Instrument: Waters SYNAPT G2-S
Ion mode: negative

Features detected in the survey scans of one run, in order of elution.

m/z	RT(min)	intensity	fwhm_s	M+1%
265.825	13.80	5.6e2	28	-
218.866	13.80	5.0e2	36	-
346.837	13.80	4.9e2	24	-
459.825	13.80	4.6e2	48	-
388.796	13.80	4.1e2	33	-
244.879	13.80	3.8e2	20	-
456.783	13.80	3.7e2	51	-
414.755	13.80	3.6e2	28	-
407.812	13.80	3.6e2	23	-
437.843	13.80	3.5e2	43	-
258.914	13.80	3.5e2	31	-
591.713	13.80	3.4e2	20	-
125.873	13.80	3.2e2	28	-
227.893	13.80	2.7e2	20	-
392.841	13.80	2.6e2	40	-
226.875	13.80	2.4e2	15	-
227.877	13.80	2.2e2	28	-
550.788	13.80	2.2e2	36	-
375.840	13.80	2.1e2	20	-
188.932	13.80	2.1e2	25	-
330.873	13.80	1.9e2	36	-
563.714	13.80	1.9e2	44	-
234.863	13.80	1.7e2	31	-
176.960	13.80	1.3e2	33	-
424.811	13.86	1.9e3	39	-
492.797	13.86	1.1e3	36	28
488.820	13.86	1.1e3	36	28
291.880	13.86	1.1e3	40	-
143.935	13.86	9.9e2	51	-
211.907	13.86	9.1e2	67	-
102.949	13.86	7.3e2	31	-
278.850	13.86	7.0e2	33	-
359.866	13.86	6.0e2	51	-
233.928	13.86	5.5e2	36	-
241.898	13.86	4.7e2	44	-
495.731	13.86	3.8e2	28	-
618.774	13.86	3.3e2	33	-
574.749	13.86	3.2e2	67	-
190.872	13.86	3.1e2	24	-
311.829	13.86	3.1e2	28	-
486.825	13.86	3.0e2	31	-
393.781	13.86	2.6e2	20	-
312.837	13.86	2.4e2	39	-
222.844	13.86	2.0e2	35	-
650.748	13.86	1.9e2	52	-
361.806	13.86	1.9e2	28	-
199.940	13.86	1.6e2	31	-
663.670	13.86	1.6e2	41	-
686.759	13.86	1.6e2	23	-
365.881	13.94	1.1e3	71	-
161.925	13.94	9.9e2	40	-
229.873	13.94	7.9e2	31	-
418.839	13.94	6.6e2	24	-
556.804	13.94	5.1e2	31	-
428.787	13.94	4.9e2	39	-
463.761	13.94	4.7e2	28	-
354.831	13.94	4.4e2	35	-
260.860	13.94	4.3e2	24	-
605.743	13.94	4.1e2	43	-
197.901	13.94	3.2e2	48	-
475.796	13.94	3.0e2	48	-
508.764	13.94	2.9e2	24	-
348.786	13.94	2.8e2	51	-
531.745	13.94	2.5e2	21	-
542.772	13.94	2.4e2	20	-
611.761	13.94	2.3e2	39	-
452.808	13.94	1.7e2	43	-
134.988	13.94	1.7e2	41	-
237.906	13.99	6.7e2	56	-
443.859	13.99	5.8e2	67	-
196.915	13.99	4.6e2	33	-
624.795	13.99	4.2e2	24	-
146.930	13.99	4.0e2	40	-
398.857	13.99	4.0e2	39	-
422.818	13.99	3.9e2	20	-
582.764	13.99	3.8e2	67	-
507.798	13.99	3.6e2	48	-
241.891	13.99	3.6e2	36	-
205.933	13.99	3.3e2	36	-
153.919	13.99	3.2e2	36	-
595.687	13.99	3.0e2	51	-
263.857	13.99	2.7e2	48	-
496.777	13.99	2.6e2	28	-
244.886	13.99	2.5e2	31	-
151.897	13.99	1.7e2	31	-
490.798	13.99	1.7e2	49	-
295.902	13.99	1.6e2	39	-
339.862	14.07	8.3e2	36	-
245.893	14.07	5.1e2	43	-
231.869	14.07	3.0e2	71	-
514.778	14.07	2.8e2	31	-
560.782	14.07	2.7e2	56	-
346.796	14.07	2.5e2	28	-
331.857	14.07	2.2e2	56	-
422.812	14.07	2.2e2	60	-
556.747	14.07	1.9e2	20	-
667.715	14.07	1.9e2	23	-
196.912	14.13	4.1e2	43	-
285.905	14.13	4.0e2	48	-
511.842	14.13	3.0e2	23	-
369.855	14.13	2.4e2	44	-
438.779	14.13	2.3e2	36	-
318.877	14.13	2.1e2	64	-
497.775	14.13	1.5e2	23	-
533.824	14.21	4.6e2	39	-
309.864	14.21	2.4e2	31	-
413.827	14.21	2.2e2	36	-
309.850	14.21	1.7e2	20	-
426.794	14.21	1.6e2	47	-
663.776	14.21	1.5e2	32	-
514.883	14.26	2.4e2	23	-
274.882	14.26	2.0e2	28	-
375.838	14.26	1.7e2	36	-
426.808	14.26	1.3e2	36	-
421.804	14.32	2.7e2	67	-
178.947	14.32	2.2e2	44	-
247.889	14.32	2.0e2	31	-
549.793	14.32	1.5e2	28	-
102.971	14.40	2.9e2	24	-
341.858	14.40	2.5e2	20	-
229.911	14.40	1.4e2	16	-
412.968	14.40	1.3e2	35	-
342.870	14.40	1.2e2	28	-
401.824	14.46	2.1e2	36	-
161.894	14.46	1.8e2	41	-
627.765	14.54	2.0e2	28	-
187.880	14.59	1.1e2	20	-
371.833	14.73	1.6e2	20	-
